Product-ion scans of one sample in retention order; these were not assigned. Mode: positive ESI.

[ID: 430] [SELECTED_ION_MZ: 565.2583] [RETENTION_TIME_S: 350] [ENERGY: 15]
m/z | Relative
527.1800 | 23
522.1028 | 24
457.1325 | 29
411.2038 | 28
403.7500 | 21
393.1480 | 26
393.1316 | 21
391.2171 | 31
390.1727 | 22
389.2621 | 29
389.2494 | 60
389.2255 | 100
371.2167 | 29
351.1589 | 34
340.0521 | 43
263.1640 | 41
244.0826 | 26
214.9883 | 22

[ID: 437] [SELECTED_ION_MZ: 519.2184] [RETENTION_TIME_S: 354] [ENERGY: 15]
m/z | Relative
519.2196 | 37
344.1911 | 23
343.1887 | 100
199.0204 | 11
189.0934 | 3
153.8282 | 4

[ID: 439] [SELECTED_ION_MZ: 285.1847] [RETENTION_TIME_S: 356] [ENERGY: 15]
m/z | Relative
251.1049 | 56
237.8749 | 44
230.1558 | 65
230.1445 | 49
207.0263 | 81
198.0716 | 46
187.1502 | 89
171.1205 | 47
166.9328 | 44
159.9866 | 61
159.1194 | 54
156.8891 | 100
143.0858 | 83
141.0708 | 80
132.9048 | 49
120.0810 | 45
107.0504 | 56
103.0564 | 47

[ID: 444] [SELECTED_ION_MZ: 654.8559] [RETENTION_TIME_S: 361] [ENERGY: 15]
m/z | Relative
532.1599 | 26
481.2223 | 63
481.2072 | 22
474.7909 | 22
420.0928 | 21
402.0840 | 28
388.3226 | 23
356.1346 | 68
355.1221 | 97
354.1172 | 100
338.1223 | 50
305.1874 | 21
264.0835 | 38
246.0782 | 24
225.0732 | 27
180.1013 | 80
179.0917 | 27
144.0794 | 26

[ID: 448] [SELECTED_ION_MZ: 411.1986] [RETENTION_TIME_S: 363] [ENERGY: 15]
m/z | Relative
369.1799 | 88
347.1738 | 58
343.1620 | 58
325.1475 | 58
303.9744 | 90
302.1458 | 61
242.1149 | 59
239.1621 | 97
235.1658 | 73
235.1304 | 100
179.1189 | 54
179.1059 | 83
169.0303 | 54
161.0787 | 56
157.0944 | 55
141.0703 | 75
115.0573 | 73
108.9602 | 66

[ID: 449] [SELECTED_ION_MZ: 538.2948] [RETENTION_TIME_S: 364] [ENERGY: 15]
m/z | Relative
422.7273 | 60
411.2223 | 49
363.1377 | 100
362.1154 | 69
362.0916 | 52
345.0922 | 58
327.1290 | 60
324.9824 | 60
303.0910 | 67
260.2191 | 61
247.9310 | 55
247.8365 | 54
245.0074 | 50
241.1977 | 50
233.0735 | 50
229.0985 | 52
201.0221 | 52
200.0021 | 55

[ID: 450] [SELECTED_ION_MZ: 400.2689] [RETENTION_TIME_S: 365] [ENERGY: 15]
m/z | Relative
371.7770 | 69
354.2123 | 65
346.3388 | 65
328.8387 | 55
303.9248 | 59
301.1004 | 59
275.1212 | 75
226.1536 | 57
225.0822 | 57
203.0367 | 100
196.0865 | 82
195.9886 | 61
185.1294 | 55
181.0209 | 51
166.0068 | 57
154.9644 | 53
149.0212 | 58
148.1181 | 65

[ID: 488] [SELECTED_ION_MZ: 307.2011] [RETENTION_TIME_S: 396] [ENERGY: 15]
m/z | Relative
267.0937 | 12
227.8854 | 17
210.8681 | 10
209.8724 | 12
201.0726 | 16
184.1187 | 19
183.1148 | 15
182.1160 | 62
164.1054 | 21
161.1359 | 10
161.0944 | 12
156.8896 | 11
144.0806 | 13
141.0742 | 9
123.1012 | 29
122.0958 | 100
108.0838 | 9
108.0800 | 21

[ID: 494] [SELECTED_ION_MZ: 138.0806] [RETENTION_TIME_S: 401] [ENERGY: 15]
m/z | Relative
127.0493 | 100
115.0570 | 59
115.0529 | 41
101.0449 | 61

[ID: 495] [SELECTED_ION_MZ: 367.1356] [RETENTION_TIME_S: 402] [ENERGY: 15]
m/z | Relative
333.1919 | 70
323.8482 | 82
282.2311 | 59
267.0883 | 70
259.0525 | 59
254.1530 | 61
225.1158 | 100
213.0048 | 57
182.1263 | 59
182.0163 | 63
181.0062 | 70
180.0959 | 66
169.0745 | 68
167.9896 | 86
160.9861 | 68
136.9884 | 70
119.0830 | 59
108.0886 | 66

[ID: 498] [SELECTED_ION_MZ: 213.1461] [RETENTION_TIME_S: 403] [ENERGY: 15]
m/z | Relative
213.1450 | 100
206.1034 | 30
206.0338 | 42
198.0917 | 40
197.0410 | 45
196.1478 | 47
159.7987 | 92
159.0812 | 77
156.0811 | 34
150.0154 | 57
145.1012 | 60
142.0789 | 45
141.0722 | 62
131.9098 | 30
124.9574 | 36
115.0542 | 40

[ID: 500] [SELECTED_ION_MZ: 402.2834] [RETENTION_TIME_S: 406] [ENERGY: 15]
m/z | Relative
386.1151 | 60
350.1948 | 74
234.0383 | 52
227.1831 | 63
214.1719 | 50
201.1596 | 55
187.1470 | 87
181.1004 | 52
171.1144 | 61
163.1508 | 68
161.1333 | 69
159.1157 | 73
149.1311 | 58
146.1028 | 50
131.0844 | 63
129.0712 | 53
117.0705 | 100
107.0849 | 50

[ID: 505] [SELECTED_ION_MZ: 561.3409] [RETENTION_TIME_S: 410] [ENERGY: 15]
m/z | Relative
543.3306 | 68
519.1558 | 71
481.6766 | 95
455.0884 | 68
444.1469 | 66
444.0550 | 76
403.1013 | 73
387.2456 | 76
385.1883 | 73
311.1535 | 100
286.9580 | 68
276.0458 | 66
254.0992 | 88
227.0756 | 88
213.1305 | 71
188.1504 | 71
153.0038 | 78
111.0799 | 73

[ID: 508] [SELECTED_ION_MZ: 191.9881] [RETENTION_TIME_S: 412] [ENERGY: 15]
m/z | Relative
185.9852 | 40
150.0618 | 47
129.0687 | 100
113.9628 | 80
112.9989 | 64
112.9572 | 56
110.0699 | 33

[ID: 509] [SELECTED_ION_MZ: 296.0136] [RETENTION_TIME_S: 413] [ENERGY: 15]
m/z | Relative
281.2203 | 35
261.9467 | 26
257.2279 | 73
222.1943 | 40
221.1297 | 37
205.0765 | 29
196.0754 | 27
185.9123 | 27
181.0623 | 27
161.0978 | 28
159.1192 | 35
141.0722 | 100
141.0679 | 57
129.0676 | 40
127.0084 | 70
117.0729 | 38
117.0682 | 27
110.9751 | 39

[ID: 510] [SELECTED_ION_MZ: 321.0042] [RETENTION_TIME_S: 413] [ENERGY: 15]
m/z | Relative
315.8893 | 75
274.2114 | 100
272.9194 | 43
243.1536 | 49
235.0963 | 51
233.1318 | 57
222.0902 | 80
219.8991 | 36
217.1093 | 36
215.1453 | 49
204.0716 | 41
187.0966 | 43
178.0863 | 39
147.0826 | 44
145.0990 | 38
127.0537 | 62
117.0681 | 49
109.1022 | 46

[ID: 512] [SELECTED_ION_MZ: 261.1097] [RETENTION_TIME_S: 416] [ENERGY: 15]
m/z | Relative
234.0568 | 28
232.9844 | 39
222.0637 | 50
211.0901 | 27
209.1175 | 32
203.1051 | 100
203.0768 | 30
198.7901 | 36
193.0621 | 36
177.9359 | 35
171.0798 | 49
150.0558 | 38
148.9919 | 33
139.0383 | 49
129.1735 | 36
128.1467 | 29
127.0419 | 28
117.0681 | 28

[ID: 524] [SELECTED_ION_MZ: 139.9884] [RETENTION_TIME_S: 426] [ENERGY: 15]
m/z | Relative
129.0722 | 41
128.0650 | 100
111.3901 | 74

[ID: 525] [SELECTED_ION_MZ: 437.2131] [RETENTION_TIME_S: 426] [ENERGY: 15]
m/z | Relative
431.1757 | 47
288.7754 | 53
288.0740 | 51
273.8027 | 62
271.9651 | 53
263.1600 | 87
253.1873 | 62
253.1525 | 51
243.1797 | 62
199.0248 | 100
182.0054 | 56
159.1192 | 42
155.9963 | 73
140.8869 | 51
135.0444 | 62
129.0663 | 44
123.0086 | 58
107.0865 | 49

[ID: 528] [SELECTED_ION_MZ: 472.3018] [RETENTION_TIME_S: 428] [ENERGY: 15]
m/z | Relative
472.2987 | 100
456.3062 | 10
456.2921 | 8
455.2927 | 30
454.3032 | 14
454.2917 | 61
438.3716 | 11
404.3922 | 6
393.6846 | 14
381.1925 | 6
351.1320 | 10
336.7491 | 10
315.9196 | 11
271.0826 | 10
265.0070 | 9
223.0060 | 6
140.0684 | 39
127.9866 | 8

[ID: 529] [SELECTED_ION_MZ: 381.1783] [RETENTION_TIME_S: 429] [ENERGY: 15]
m/z | Relative
367.8528 | 46
329.7797 | 37
326.1559 | 37
322.9975 | 61
282.8116 | 41
271.0467 | 63
260.9489 | 37
215.1773 | 46
199.0281 | 39
189.1609 | 52
189.0918 | 72
168.9212 | 54
161.0605 | 43
141.0589 | 43
138.9394 | 100
133.1022 | 41
122.1061 | 61
109.0662 | 87

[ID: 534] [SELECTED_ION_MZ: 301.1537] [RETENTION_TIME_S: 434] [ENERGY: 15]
m/z | Relative
286.2201 | 100
275.1040 | 54
274.0857 | 46
271.1528 | 34
269.2254 | 44
204.8647 | 51
200.8669 | 39
190.1973 | 37
175.1102 | 85
173.1370 | 54
172.0890 | 37
147.1171 | 44
143.0721 | 44
123.0910 | 54
121.1029 | 46
114.0911 | 51
109.0419 | 51
105.0695 | 46

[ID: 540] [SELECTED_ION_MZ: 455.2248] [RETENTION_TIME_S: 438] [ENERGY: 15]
m/z | Relative
435.2150 | 43
415.1444 | 43
311.1689 | 65
305.1474 | 78
301.0971 | 65
296.1190 | 43
283.2420 | 55
281.2186 | 59
279.2244 | 65
250.8384 | 63
236.9884 | 98
227.1779 | 86
221.0077 | 65
211.1303 | 53
174.0986 | 57
161.1333 | 57
157.1229 | 100
113.0245 | 53

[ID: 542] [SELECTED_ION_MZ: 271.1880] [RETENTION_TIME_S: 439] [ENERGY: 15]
m/z | Relative
271.1875 | 100
268.2159 | 13
250.1500 | 13
235.9949 | 24
215.8626 | 14
212.1554 | 17
207.1259 | 14
201.1380 | 15
186.9682 | 18
175.8382 | 17
175.0128 | 17
173.9286 | 18
161.0612 | 13
143.1457 | 16
141.0135 | 13
129.0712 | 13
118.9390 | 17
111.0558 | 13

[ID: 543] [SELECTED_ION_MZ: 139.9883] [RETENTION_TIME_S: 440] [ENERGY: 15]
m/z | Relative
128.0988 | 100
128.0651 | 78
109.2740 | 70

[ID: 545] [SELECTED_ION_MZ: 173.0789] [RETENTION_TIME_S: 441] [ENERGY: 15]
m/z | Relative
145.0781 | 86
144.0871 | 72
132.0555 | 100

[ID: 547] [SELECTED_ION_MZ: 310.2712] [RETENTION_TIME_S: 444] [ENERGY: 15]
m/z | Relative
310.2682 | 70
286.0575 | 48
285.7990 | 62
281.8746 | 46
270.8517 | 70
264.9251 | 48
220.9337 | 51
212.8585 | 85
209.8721 | 68
197.1210 | 55
189.0680 | 87
184.8877 | 58
179.8233 | 100
175.1635 | 59
146.8521 | 48
138.9479 | 67
131.1454 | 48
105.0720 | 57

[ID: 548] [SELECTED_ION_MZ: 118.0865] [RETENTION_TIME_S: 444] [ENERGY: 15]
m/z | Relative
118.0896 | 44
115.4304 | 100
102.9017 | 33

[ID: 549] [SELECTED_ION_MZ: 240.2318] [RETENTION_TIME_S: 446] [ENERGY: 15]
m/z | Relative
189.1001 | 47
178.0782 | 100
158.0492 | 90
136.0969 | 55
127.0383 | 63
124.0482 | 59

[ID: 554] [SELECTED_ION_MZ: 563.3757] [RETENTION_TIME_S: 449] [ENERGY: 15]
m/z | Relative
563.3713 | 100
557.5578 | 11
526.0468 | 9
506.6632 | 9
483.7133 | 6
448.3990 | 14
436.8409 | 12
434.2039 | 11
431.2030 | 19
420.9042 | 27
393.3145 | 7
388.2589 | 8
387.2508 | 7
344.7898 | 6
334.9507 | 12
295.1683 | 9
284.8441 | 6
184.8938 | 6

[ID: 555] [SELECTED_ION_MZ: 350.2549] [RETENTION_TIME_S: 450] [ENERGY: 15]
m/z | Relative
312.1565 | 43
312.1218 | 33
302.9712 | 38
274.1852 | 23
253.1130 | 25
249.0802 | 24
248.8759 | 26
225.0918 | 26
224.1497 | 33
219.1754 | 100
204.0597 | 23
201.0944 | 31
158.1055 | 21
156.0889 | 33
143.0885 | 24
143.0523 | 29
118.8897 | 25
115.0929 | 77

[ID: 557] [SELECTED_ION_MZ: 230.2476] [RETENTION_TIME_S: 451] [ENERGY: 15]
m/z | Relative
215.8730 | 75
212.2351 | 64
200.7599 | 44
196.9199 | 44
192.1062 | 75
188.0716 | 100
174.1290 | 49
156.0907 | 56
154.8841 | 78
147.0799 | 67
146.9500 | 80
145.0434 | 54
135.8696 | 58
133.0671 | 60
132.9037 | 45
118.8674 | 49
117.0565 | 42
115.0539 | 91

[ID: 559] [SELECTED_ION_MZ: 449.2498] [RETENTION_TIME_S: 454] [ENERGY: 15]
m/z | Relative
449.2465 | 100
431.2422 | 22
431.2315 | 24
395.0962 | 7
394.0893 | 12
393.0886 | 17
392.2083 | 8
376.1865 | 11
375.2841 | 7
347.1455 | 24
337.0323 | 10
337.0219 | 6
313.1419 | 6
307.2757 | 11
275.1975 | 11
199.0611 | 5
163.0169 | 24
105.0685 | 10

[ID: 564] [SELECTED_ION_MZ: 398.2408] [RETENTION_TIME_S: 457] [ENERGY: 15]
m/z | Relative
398.2410 | 100

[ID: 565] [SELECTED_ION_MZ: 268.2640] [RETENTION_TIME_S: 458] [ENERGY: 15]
m/z | Relative
264.0614 | 78
237.1802 | 39
229.9622 | 61
209.1134 | 41
207.0782 | 55
206.1264 | 27
189.0987 | 41
183.0894 | 49
157.0753 | 47
141.0740 | 31
135.0460 | 56
129.0695 | 100
121.9917 | 33
121.1020 | 29
103.0525 | 39

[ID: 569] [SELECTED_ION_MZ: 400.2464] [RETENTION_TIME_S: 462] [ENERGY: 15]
m/z | Relative
400.2456 | 100
370.7318 | 20
362.1433 | 21
335.1839 | 39
287.2219 | 20
283.1611 | 32
267.8253 | 20
263.1614 | 15
256.1070 | 14
253.1592 | 21
216.8358 | 28
215.8288 | 16
202.9896 | 22
193.1201 | 16
154.9325 | 35
146.0385 | 15
110.9729 | 17
105.0708 | 32

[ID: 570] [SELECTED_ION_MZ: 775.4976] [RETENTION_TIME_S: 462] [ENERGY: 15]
m/z | Relative
744.2726 | 75
739.6290 | 68
704.5421 | 62
683.0373 | 72
615.7506 | 100
576.6270 | 70
552.4245 | 53
551.2128 | 72
519.1609 | 49
445.1684 | 58
438.7196 | 74
424.7694 | 51
398.2408 | 50
385.9821 | 49
345.7603 | 53
325.0607 | 58
315.1275 | 72
167.1733 | 79

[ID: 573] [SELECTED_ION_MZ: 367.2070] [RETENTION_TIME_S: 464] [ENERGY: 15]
m/z | Relative
367.2063 | 48
350.1642 | 95
339.2039 | 55
332.0287 | 58
325.1028 | 55
309.8441 | 52
296.2231 | 77
267.7620 | 73
247.9211 | 77
231.0982 | 70
222.1012 | 50
221.0942 | 45
210.0476 | 48
209.8694 | 100
177.1627 | 52
176.9131 | 75
155.0896 | 50
154.1707 | 52

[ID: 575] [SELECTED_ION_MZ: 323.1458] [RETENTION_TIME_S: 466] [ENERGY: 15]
m/z | Relative
303.1141 | 43
298.1650 | 55
243.8864 | 48
215.8873 | 48
202.9787 | 48
202.1129 | 36
194.1166 | 36
174.8610 | 71
162.0943 | 67
145.0737 | 33
131.0863 | 36
127.8626 | 45
112.9939 | 100

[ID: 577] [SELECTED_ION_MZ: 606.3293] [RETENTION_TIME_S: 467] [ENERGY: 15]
m/z | Relative
606.3297 | 100
551.2847 | 22
544.0220 | 18
530.2191 | 25
519.0086 | 27
507.2775 | 16
466.2573 | 15
462.2023 | 18
443.1872 | 17
439.9639 | 38
420.8876 | 19
391.4204 | 16
379.8679 | 17
351.1741 | 22
306.2697 | 18
264.7637 | 15
226.0811 | 15
111.8981 | 18

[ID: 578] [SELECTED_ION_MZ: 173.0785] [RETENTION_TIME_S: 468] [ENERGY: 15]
m/z | Relative
162.0849 | 69
150.0423 | 61
145.0777 | 69
144.0816 | 85
142.0768 | 88
133.9261 | 58
120.0488 | 100
119.0868 | 79

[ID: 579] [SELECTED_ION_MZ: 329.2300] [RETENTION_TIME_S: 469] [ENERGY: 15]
m/z | Relative
329.2315 | 100
313.1595 | 26
283.1316 | 36
263.2334 | 35
263.0767 | 23
260.9665 | 31
258.1250 | 63
230.8348 | 30
217.1131 | 25
205.0855 | 56
199.8753 | 31
154.9117 | 31
148.0852 | 48
146.0629 | 54
119.0868 | 30

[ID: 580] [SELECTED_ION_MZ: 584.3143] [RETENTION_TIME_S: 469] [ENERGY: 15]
m/z | Relative
584.3146 | 100
537.8563 | 39
523.2623 | 84
489.6878 | 27
463.2559 | 47
446.2818 | 37
440.0733 | 27
438.1932 | 76
411.0997 | 57
403.8050 | 31
383.0338 | 43
347.0747 | 45
278.9091 | 55
230.1278 | 47
196.9242 | 29
161.9161 | 29
142.9628 | 82
112.9603 | 51

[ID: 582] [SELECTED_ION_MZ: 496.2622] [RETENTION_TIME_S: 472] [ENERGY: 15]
m/z | Relative
496.2623 | 100
494.5418 | 7
447.0935 | 7
422.4212 | 6
417.4498 | 9
412.4775 | 7
365.8359 | 7
324.7249 | 8
310.3675 | 6
290.1011 | 8
289.8859 | 9
285.3130 | 9
285.1996 | 6
280.7681 | 10
215.1452 | 7
197.0522 | 7
189.7700 | 8
134.8772 | 9

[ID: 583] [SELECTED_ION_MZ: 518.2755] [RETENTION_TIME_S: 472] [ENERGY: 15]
m/z | Relative
518.2769 | 100
512.4969 | 10
510.0190 | 9
507.4531 | 18
448.7047 | 15
442.7348 | 24
390.2397 | 10
363.9897 | 8
363.9084 | 9
349.7055 | 9
347.7952 | 9
314.8481 | 12
249.1797 | 9
203.9054 | 16
196.9875 | 11
174.8812 | 10
132.0888 | 16
123.9749 | 12

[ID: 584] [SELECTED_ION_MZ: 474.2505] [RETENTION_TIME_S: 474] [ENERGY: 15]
m/z | Relative
469.1721 | 55
458.2636 | 45
450.8315 | 45
449.9869 | 45
437.8043 | 48
394.1151 | 55
393.1644 | 45
344.8121 | 52
314.2028 | 48
301.8856 | 45
273.1482 | 98
241.1794 | 45
184.8907 | 43
158.9655 | 50
157.1054 | 43
141.0722 | 57
125.0947 | 40
112.0091 | 100

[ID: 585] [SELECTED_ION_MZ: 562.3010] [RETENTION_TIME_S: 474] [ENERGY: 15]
m/z | Relative
553.1054 | 32
531.3204 | 34
530.8993 | 50
498.7292 | 38
474.1312 | 48
445.7928 | 36
418.2101 | 42
396.4475 | 38
393.3076 | 62
389.2641 | 66
377.1919 | 72
355.3518 | 100
344.8198 | 62
253.8320 | 44
248.7892 | 32
246.8625 | 40
226.8333 | 82
223.9326 | 30

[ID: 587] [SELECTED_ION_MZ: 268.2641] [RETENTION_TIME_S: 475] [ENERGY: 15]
m/z | Relative
268.2628 | 75
257.0482 | 100
256.2184 | 62
251.0947 | 72
239.9178 | 53
238.7728 | 68
232.0783 | 55
206.9065 | 94
203.8277 | 68
200.7817 | 57
197.0867 | 70
183.1358 | 60
174.8957 | 53
174.1420 | 57
142.8880 | 62
127.8884 | 49
102.9866 | 53
102.1125 | 55

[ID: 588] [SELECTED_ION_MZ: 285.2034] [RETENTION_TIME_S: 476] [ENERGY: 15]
m/z | Relative
285.2054 | 100
283.1979 | 6
259.1127 | 10
258.1029 | 17
228.1199 | 7
215.8801 | 9
202.8526 | 6
187.8835 | 15
179.0884 | 7
177.9962 | 14
172.0521 | 6
164.9504 | 6
161.1333 | 8
157.1702 | 9
148.0243 | 15
146.1062 | 6
144.1017 | 10
135.1192 | 6

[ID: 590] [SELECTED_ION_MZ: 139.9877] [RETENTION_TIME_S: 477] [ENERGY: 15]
m/z | Relative
136.0335 | 100
122.2995 | 30

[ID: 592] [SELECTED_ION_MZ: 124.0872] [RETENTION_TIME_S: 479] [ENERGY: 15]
m/z | Relative
124.0878 | 69
117.0623 | 48
116.0527 | 69
114.9542 | 100
111.9744 | 69
111.9197 | 52
106.1174 | 55

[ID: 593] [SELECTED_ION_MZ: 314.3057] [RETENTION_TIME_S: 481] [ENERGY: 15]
m/z | Relative
260.8539 | 47
235.8678 | 76
188.1114 | 71
178.9124 | 100
165.0690 | 56
156.9769 | 47
143.0850 | 56
128.0603 | 79
124.0873 | 53

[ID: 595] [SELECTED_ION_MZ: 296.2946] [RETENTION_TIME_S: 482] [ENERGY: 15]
m/z | Relative
249.1459 | 46
233.0317 | 61
230.0658 | 37
216.1116 | 44
210.1293 | 100
201.1671 | 37
183.1003 | 34
177.9224 | 37
166.9359 | 66
166.0702 | 41
155.9106 | 54
154.9085 | 46
151.0413 | 49
118.1372 | 83

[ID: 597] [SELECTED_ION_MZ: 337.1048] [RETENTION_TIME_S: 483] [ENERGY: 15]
m/z | Relative
298.2118 | 73
296.8571 | 67
289.0344 | 76
288.8980 | 73
266.2896 | 100
217.7581 | 80
211.1032 | 76
195.9950 | 67
189.9775 | 61
189.8239 | 65
186.2218 | 61
179.8752 | 71
161.7950 | 75
140.1270 | 78
136.9679 | 63
134.1675 | 63
131.1144 | 75
121.0820 | 69

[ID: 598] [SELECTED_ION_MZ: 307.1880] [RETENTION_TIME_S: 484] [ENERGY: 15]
m/z | Relative
307.1847 | 85
242.1948 | 34
241.9889 | 36
238.7887 | 100
233.0451 | 74
214.0570 | 60
211.0602 | 38
203.1674 | 47
164.1072 | 45
159.1451 | 40
125.0973 | 66

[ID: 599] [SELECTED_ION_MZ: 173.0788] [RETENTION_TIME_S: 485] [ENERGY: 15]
m/z | Relative
157.0643 | 100
142.0776 | 54
133.0656 | 54
107.0735 | 68

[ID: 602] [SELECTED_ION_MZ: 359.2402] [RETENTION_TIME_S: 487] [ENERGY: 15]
m/z | Relative
359.2408 | 100
353.7762 | 1
349.7836 | 1
343.7472 | 1
308.3055 | 1
302.8824 | 1
272.2825 | 1
255.8900 | 1
242.9200 | 1
227.2035 | 1
220.1561 | 1
217.8578 | 1
178.7962 | 1
167.1025 | 1
141.9178 | 1
130.9813 | 1
117.0676 | 1
116.9548 | 1

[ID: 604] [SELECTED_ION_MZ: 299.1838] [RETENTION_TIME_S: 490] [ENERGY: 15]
m/z | Relative
269.1076 | 68
240.2323 | 32
224.1989 | 32
213.1402 | 53
204.1763 | 34
176.8555 | 32
166.0796 | 36
165.9832 | 32
162.8133 | 60
157.0627 | 100
153.0145 | 34
152.0447 | 34
151.0258 | 43

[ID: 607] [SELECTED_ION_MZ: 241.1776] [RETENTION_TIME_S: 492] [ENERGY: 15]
m/z | Relative
235.8257 | 46
235.1047 | 40
225.2079 | 40
223.7601 | 51
219.9595 | 63
215.1178 | 48
198.9927 | 45
188.8004 | 100
186.9515 | 43
176.0321 | 58
171.1098 | 46
168.8889 | 42
153.8083 | 46
146.9210 | 46
144.0267 | 49
133.0570 | 43
123.8836 | 43
118.0446 | 43

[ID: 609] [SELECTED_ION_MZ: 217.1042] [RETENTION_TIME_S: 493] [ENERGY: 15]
m/z | Relative
204.0779 | 62
203.0536 | 100
186.1053 | 41
177.0957 | 40
176.0844 | 44
173.1315 | 42
160.0932 | 33
137.9205 | 42

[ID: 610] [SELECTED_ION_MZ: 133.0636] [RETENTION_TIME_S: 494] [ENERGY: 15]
m/z | Relative
117.9614 | 100
100.9562 | 54

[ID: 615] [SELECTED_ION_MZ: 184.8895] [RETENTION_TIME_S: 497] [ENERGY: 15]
m/z | Relative
170.0964 | 100
157.0918 | 73
127.0950 | 84
112.1124 | 41
101.9572 | 41

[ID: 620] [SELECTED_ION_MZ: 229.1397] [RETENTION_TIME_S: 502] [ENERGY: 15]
m/z | Relative
229.1378 | 77
215.0877 | 68
213.2231 | 58
201.0481 | 61
167.9465 | 61
147.9745 | 61
141.0701 | 70
130.9002 | 71
129.0725 | 45
122.1182 | 48
120.0859 | 81
107.0591 | 100
101.9633 | 63

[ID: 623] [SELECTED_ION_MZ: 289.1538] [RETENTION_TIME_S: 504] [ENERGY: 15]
m/z | Relative
269.1802 | 62
266.0945 | 46
249.0485 | 92
246.7962 | 49
162.0473 | 38
153.0016 | 68
147.0032 | 41
144.9803 | 89
144.0855 | 70
141.9101 | 100
134.9803 | 51
116.9784 | 43
109.9836 | 41
108.0735 | 41
107.0840 | 41

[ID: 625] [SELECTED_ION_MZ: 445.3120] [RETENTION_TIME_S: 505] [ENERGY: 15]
m/z | Relative
445.3126 | 100
428.8480 | 11
413.3705 | 10
334.8107 | 8
326.2988 | 12
326.0037 | 18
325.2029 | 17
311.1227 | 14
242.0315 | 10
240.9235 | 10
222.9080 | 9
208.0352 | 11
207.0306 | 17
187.2040 | 11
184.8876 | 10
152.9911 | 21
140.9936 | 12
140.9583 | 10

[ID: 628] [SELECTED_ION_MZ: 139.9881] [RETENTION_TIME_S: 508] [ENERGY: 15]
m/z | Relative
115.0531 | 100

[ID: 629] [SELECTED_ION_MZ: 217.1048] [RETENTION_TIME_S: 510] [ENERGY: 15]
m/z | Relative
204.0804 | 100
202.0735 | 50
190.1125 | 68
178.0967 | 71
177.0497 | 54
176.1058 | 71
172.0842 | 61
168.0143 | 54
162.1301 | 82
162.0656 | 61
160.0779 | 89
146.0717 | 57
130.0738 | 75
129.0671 | 54
116.0629 | 96
115.0549 | 71

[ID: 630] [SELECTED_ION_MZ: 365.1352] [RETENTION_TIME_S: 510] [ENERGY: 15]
m/z | Relative
330.1739 | 100
329.1321 | 66
324.3241 | 72
321.1796 | 66
214.9589 | 52
185.0481 | 72
184.8936 | 66
136.0428 | 79
123.0922 | 55

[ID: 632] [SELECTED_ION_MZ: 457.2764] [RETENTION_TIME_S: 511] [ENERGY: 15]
m/z | Relative
457.2812 | 100
454.3190 | 12
436.7607 | 11
428.4893 | 11
425.6746 | 10
421.9987 | 9
393.0055 | 12
391.7419 | 9
361.8368 | 13
352.0798 | 10
332.3798 | 13
326.2777 | 11
320.1454 | 10
299.0046 | 11
286.0257 | 9
224.9618 | 12
188.2072 | 12
139.0296 | 10

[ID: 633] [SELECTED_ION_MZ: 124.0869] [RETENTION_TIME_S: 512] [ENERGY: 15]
m/z | Relative
123.0910 | 100

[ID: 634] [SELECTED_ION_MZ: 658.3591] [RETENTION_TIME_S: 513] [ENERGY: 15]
m/z | Relative
658.3644 | 100
658.3512 | 48
647.6542 | 21
639.3599 | 74
595.3195 | 20
593.8358 | 21
544.3066 | 21
460.4702 | 47
412.8187 | 18
402.2754 | 28
381.7598 | 18
365.8671 | 24
350.1978 | 38
262.9224 | 21
241.1107 | 20
226.9485 | 18
216.8306 | 30
128.9532 | 24

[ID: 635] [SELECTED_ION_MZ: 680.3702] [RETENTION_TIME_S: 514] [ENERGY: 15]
m/z | Relative
680.3722 | 76
657.9061 | 87
644.6579 | 89
619.8478 | 51
617.7484 | 44
583.3049 | 71
549.7973 | 49
528.8601 | 76
493.7026 | 44
440.7908 | 51
406.8147 | 44
365.1367 | 58
271.0154 | 100
249.8769 | 100
227.1602 | 53
216.8346 | 49
200.8606 | 96
164.9298 | 47

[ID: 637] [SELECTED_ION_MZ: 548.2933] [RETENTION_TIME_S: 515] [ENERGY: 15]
m/z | Relative
548.2936 | 100
519.4393 | 6
512.7994 | 4
485.0313 | 3
483.3945 | 3
463.4268 | 5
445.4586 | 5
375.1955 | 3
340.0660 | 3
324.1469 | 4
310.8796 | 3
291.7538 | 7
287.1404 | 4
241.9745 | 4
215.0843 | 3
194.0318 | 4
167.9829 | 4
155.0646 | 5

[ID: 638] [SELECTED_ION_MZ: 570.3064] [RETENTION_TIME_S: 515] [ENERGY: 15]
m/z | Relative
570.3063 | 100
548.6805 | 15
532.1535 | 17
525.5108 | 21
512.8505 | 25
497.2415 | 21
447.3074 | 16
436.8033 | 16
418.8547 | 15
371.3566 | 18
365.7704 | 34
347.0178 | 21
346.7840 | 18
344.8098 | 15
309.2787 | 15
262.8658 | 17
248.9008 | 22
210.2493 | 25

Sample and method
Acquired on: Waters SYNAPT G2-S
